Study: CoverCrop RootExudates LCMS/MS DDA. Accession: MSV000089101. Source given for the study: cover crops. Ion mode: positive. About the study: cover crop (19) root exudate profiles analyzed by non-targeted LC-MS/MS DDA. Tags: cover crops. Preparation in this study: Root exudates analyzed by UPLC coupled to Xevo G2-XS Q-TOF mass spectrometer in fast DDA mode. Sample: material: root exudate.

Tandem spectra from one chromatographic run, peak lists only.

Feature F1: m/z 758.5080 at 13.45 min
m/z  relative abundance
758.518  1.00
633.455  0.05
633.496  0.03
204.152  0.03
459.460  0.03
732.441  0.02
184.077  0.02
657.378  0.02
299.294  0.01
328.885  0.01
608.285  0.01
668.435  0.01
257.158  0.01
742.464  0.01
560.365  0.01
634.461  0.01

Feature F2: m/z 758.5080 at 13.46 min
m/z  relative abundance
255.170  1.00
551.577  0.62
723.534  0.48
387.330  0.41
429.090  0.41
233.178  0.39
705.489  0.39
117.093  0.38
466.317  0.36
364.913  0.31
407.293  0.31
503.117  0.30
633.460  0.30
648.919  0.30
756.782  0.30
301.237  0.28
570.520  0.28
634.478  0.28
740.739  0.28

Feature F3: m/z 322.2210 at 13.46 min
m/z  relative abundance
261.170  1.00
140.005  0.53
91.053  0.51
282.049  0.49
136.116  0.45
233.114  0.45
251.131  0.45
282.203  0.43
148.110  0.38
161.113  0.38
189.124  0.38
223.171  0.38
258.195  0.38
261.144  0.38
264.184  0.38
265.014  0.38
278.210  0.38
281.055  0.38
281.130  0.38
307.132  0.38

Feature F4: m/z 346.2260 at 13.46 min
m/z  relative abundance
289.186  1.00
318.219  1.00
338.973  1.00
346.222  0.96
265.170  0.92
223.048  0.83
305.223  0.83
78.984  0.75
116.050  0.75
141.093  0.75
344.364  0.75

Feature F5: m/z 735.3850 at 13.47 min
m/z  relative abundance
735.395  1.00
233.173  0.04
453.301  0.03
615.442  0.03
503.472  0.03
722.372  0.02
597.612  0.02
195.149  0.02
409.388  0.02
694.343  0.02
517.354  0.02
175.132  0.01
504.411  0.01
621.906  0.01
694.450  0.01

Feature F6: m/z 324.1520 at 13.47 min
m/z  relative abundance
237.116  1.00
123.119  0.80
253.085  0.52
240.133  0.50
309.956  0.50
297.162  0.43
195.057  0.41
125.022  0.36
249.162  0.36
280.115  0.36
284.288  0.32

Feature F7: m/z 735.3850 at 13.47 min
m/z  relative abundance
735.390  1.00
175.129  0.03
416.323  0.01
455.133  0.01
505.300  0.01
578.872  0.01
68.993  0.01
301.073  0.01
261.111  0.01
177.118  0.01
291.075  0.01
303.109  0.01
449.116  0.01
483.235  0.01
520.964  0.01
669.332  0.01
92.070  0.01
118.098  0.01
577.520  0.01
583.880  0.01
615.442  0.01
642.053  0.01
645.039  0.01

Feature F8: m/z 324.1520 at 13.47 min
m/z  relative abundance
248.188  1.00
91.058  0.93
256.165  0.90
264.130  0.90
243.092  0.87
283.051  0.80
170.098  0.70
144.078  0.67
151.108  0.67
157.118  0.67
171.105  0.63
267.018  0.63
281.142  0.63
69.071  0.60

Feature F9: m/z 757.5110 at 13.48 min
m/z  relative abundance
757.520  1.00
633.445  0.01
515.292  0.01
184.077  0.01

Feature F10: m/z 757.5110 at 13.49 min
m/z  relative abundance
291.732  1.00

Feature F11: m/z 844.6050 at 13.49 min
m/z  relative abundance
844.605  1.00
328.261  0.15
327.251  0.15
819.889  0.10
411.366  0.09
413.294  0.09
464.299  0.09
528.350  0.07
411.156  0.07
813.507  0.06
119.044  0.06
283.200  0.06
527.330  0.06
201.118  0.05
439.304  0.05
841.342  0.05

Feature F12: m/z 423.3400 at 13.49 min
m/z  relative abundance
89.068  1.00
189.118  0.93
177.169  0.66
163.151  0.56
215.149  0.54
353.276  0.48
423.335  0.47
197.041  0.41
419.952  0.41
121.100  0.36
169.101  0.36
179.190  0.36
89.058  0.34
215.084  0.34
275.153  0.34
415.316  0.34
151.153  0.33
133.094  0.30
236.247  0.30

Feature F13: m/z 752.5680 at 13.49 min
m/z  relative abundance
227.201  1.00
175.134  0.05
117.091  0.04
262.196  0.04
233.171  0.04
228.204  0.04
228.215  0.03
407.309  0.03
157.126  0.03
291.218  0.03
175.127  0.02
359.284  0.02
271.230  0.02

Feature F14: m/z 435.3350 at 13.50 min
m/z  relative abundance
98.983  1.00
98.990  0.75
395.338  0.22
80.981  0.11
80.973  0.10
171.117  0.10
57.069  0.09
205.200  0.09
133.029  0.06
195.115  0.06
73.065  0.05
67.053  0.05
123.116  0.04
393.200  0.04
249.129  0.04
417.372  0.04
418.359  0.04
91.049  0.04
394.393  0.04
417.279  0.04
435.331  0.04
89.063  0.04
95.091  0.04
106.069  0.04
114.135  0.04
149.128  0.04
328.973  0.04

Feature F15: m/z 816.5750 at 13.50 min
m/z  relative abundance
527.362  1.00
327.251  1.00
327.266  0.34
328.268  0.23
528.351  0.22
402.226  0.15
256.197  0.14
528.380  0.13
655.399  0.12
656.399  0.12
542.727  0.11
401.219  0.10
781.499  0.09
329.169  0.09
361.686  0.08
262.704  0.08
281.048  0.07
456.303  0.07
587.420  0.07
327.204  0.06
425.130  0.06
201.106  0.05
255.171  0.05
417.319  0.05
683.913  0.05
455.298  0.05
481.097  0.05
527.321  0.05
585.232  0.05
683.956  0.05
117.088  0.05
255.161  0.05
447.334  0.05
655.418  0.04

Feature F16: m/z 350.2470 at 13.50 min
m/z  relative abundance
149.060  1.00
293.177  0.88
164.128  0.55
177.086  0.41
237.146  0.41
249.213  0.38
204.146  0.36
207.091  0.34
251.192  0.34
233.077  0.33
235.133  0.33
251.130  0.33
291.206  0.33
135.084  0.31
181.116  0.31
191.104  0.31
258.221  0.31
336.119  0.31

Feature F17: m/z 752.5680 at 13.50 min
m/z  relative abundance
227.202  1.00
228.202  0.07
233.179  0.06
228.212  0.06
175.132  0.06
117.089  0.05
291.218  0.03
407.306  0.02

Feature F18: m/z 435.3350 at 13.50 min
m/z  relative abundance
98.985  1.00
395.341  0.12
207.121  0.06
181.107  0.06
297.045  0.05
80.979  0.05
109.101  0.04
71.085  0.04
133.100  0.04
390.321  0.04
308.229  0.04
105.039  0.04
123.116  0.04
354.296  0.04
312.315  0.03
337.263  0.03
65.037  0.03
135.081  0.03
135.116  0.03
151.143  0.03
408.211  0.03
420.034  0.03
109.095  0.03

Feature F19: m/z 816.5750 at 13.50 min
m/z  relative abundance
327.254  1.00
527.362  0.76
328.256  0.19
528.350  0.19
401.244  0.16
528.396  0.13
201.111  0.08
401.227  0.07
655.419  0.06
349.267  0.06
401.208  0.06
455.303  0.06
191.109  0.05
496.316  0.05
411.365  0.04
584.651  0.04
402.228  0.04
529.268  0.04
705.458  0.04
255.200  0.03
115.094  0.03
339.250  0.03
157.122  0.03
413.079  0.03
707.953  0.03
816.573  0.03
627.397  0.03

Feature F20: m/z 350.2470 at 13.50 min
m/z  relative abundance
199.113  1.00
161.136  0.94
248.176  0.94
233.149  0.92
265.175  0.83
251.114  0.78
207.097  0.72
98.098  0.69
221.108  0.61
263.128  0.61
117.070  0.58
179.069  0.58
277.141  0.58
315.282  0.58
151.093  0.56
249.139  0.56
249.151  0.56
253.053  0.53
305.114  0.53

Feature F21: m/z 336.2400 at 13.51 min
m/z  relative abundance
336.239  1.00
208.121  0.87
236.114  0.70
196.119  0.65
265.093  0.46
275.163  0.46
237.166  0.44
277.177  0.40
147.091  0.35
127.049  0.32
177.087  0.32
263.158  0.29
279.201  0.29
330.866  0.29

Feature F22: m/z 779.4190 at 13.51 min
m/z  relative abundance
779.427  1.00
227.206  0.07
228.215  0.05
160.075  0.05
227.198  0.04
241.198  0.04
399.160  0.04
407.297  0.04
161.121  0.03
613.510  0.03
386.364  0.03
117.090  0.03
504.583  0.03
209.158  0.02
59.045  0.02
281.055  0.02
744.584  0.02
391.800  0.02
675.218  0.02
252.194  0.02
623.433  0.02
380.210  0.02
696.943  0.02
735.144  0.02
764.798  0.02

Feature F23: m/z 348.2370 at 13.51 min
m/z  relative abundance
290.126  1.00
195.112  0.78
330.221  0.78
348.237  0.74
105.072  0.67
140.027  0.67
248.119  0.67
307.204  0.67

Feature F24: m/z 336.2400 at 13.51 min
m/z  relative abundance
167.994  1.00
165.057  0.32
123.121  0.25
121.110  0.18
189.772  0.16
291.109  0.16
137.142  0.15
193.118  0.15
120.096  0.14
134.073  0.13
164.072  0.13
170.968  0.13
205.079  0.13
304.195  0.13
81.069  0.11
236.136  0.11
293.202  0.11
301.133  0.11

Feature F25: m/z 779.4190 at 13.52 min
m/z  relative abundance
779.423  1.00
563.017  0.03
471.165  0.03
227.194  0.02
292.708  0.02
629.660  0.01
622.483  0.01
662.512  0.01
673.788  0.01
303.176  0.01
379.290  0.01
657.441  0.01
252.206  0.01
773.489  0.01
691.379  0.01
228.204  0.01
367.283  0.01
368.157  0.01
739.722  0.01

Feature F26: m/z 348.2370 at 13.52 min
m/z  relative abundance
348.241  1.00
313.280  0.53
249.167  0.39
259.191  0.34
312.247  0.31
171.108  0.26
195.121  0.26
238.167  0.26
264.093  0.23
277.174  0.23
146.033  0.21
145.089  0.19
204.084  0.19
306.250  0.19
331.288  0.19
205.108  0.18
318.221  0.18
305.113  0.17
312.276  0.17

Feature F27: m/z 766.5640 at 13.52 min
m/z  relative abundance
465.343  1.00
117.093  0.88
233.179  0.75
186.120  0.66
766.567  0.66
175.132  0.63
598.367  0.60
356.288  0.55
748.769  0.40
407.302  0.38
138.140  0.35
73.068  0.33
483.383  0.31
267.277  0.29
669.485  0.29
222.134  0.27
586.468  0.27
177.120  0.26
535.302  0.26
116.082  0.24
241.107  0.23
757.554  0.23
685.830  0.22
705.509  0.22
190.165  0.21
573.351  0.21
703.578  0.21
742.573  0.21
463.323  0.20
100.111  0.19
244.158  0.19
349.261  0.19
467.381  0.19
730.403  0.19

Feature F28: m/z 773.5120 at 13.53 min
m/z  relative abundance
773.511  1.00
545.483  0.08
451.383  0.07
543.362  0.07
375.309  0.06
207.154  0.06
606.117  0.06
716.529  0.05
730.541  0.05
203.143  0.05
233.183  0.04
732.895  0.04
176.142  0.04
331.236  0.04
335.237  0.04
613.437  0.04
648.702  0.04
676.516  0.04
677.485  0.04

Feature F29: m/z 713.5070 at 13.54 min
m/z  relative abundance
327.287  1.00
683.969  0.98
579.370  0.95
633.444  0.90
483.245  0.83
273.238  0.65
299.262  0.65
510.077  0.65
545.337  0.60
585.044  0.57
456.303  0.52
117.091  0.50
337.205  0.50
465.342  0.50
640.347  0.50
257.151  0.48

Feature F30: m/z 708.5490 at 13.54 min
m/z  relative abundance
227.201  1.00
228.204  0.11
663.451  0.05
662.486  0.02
271.227  0.02
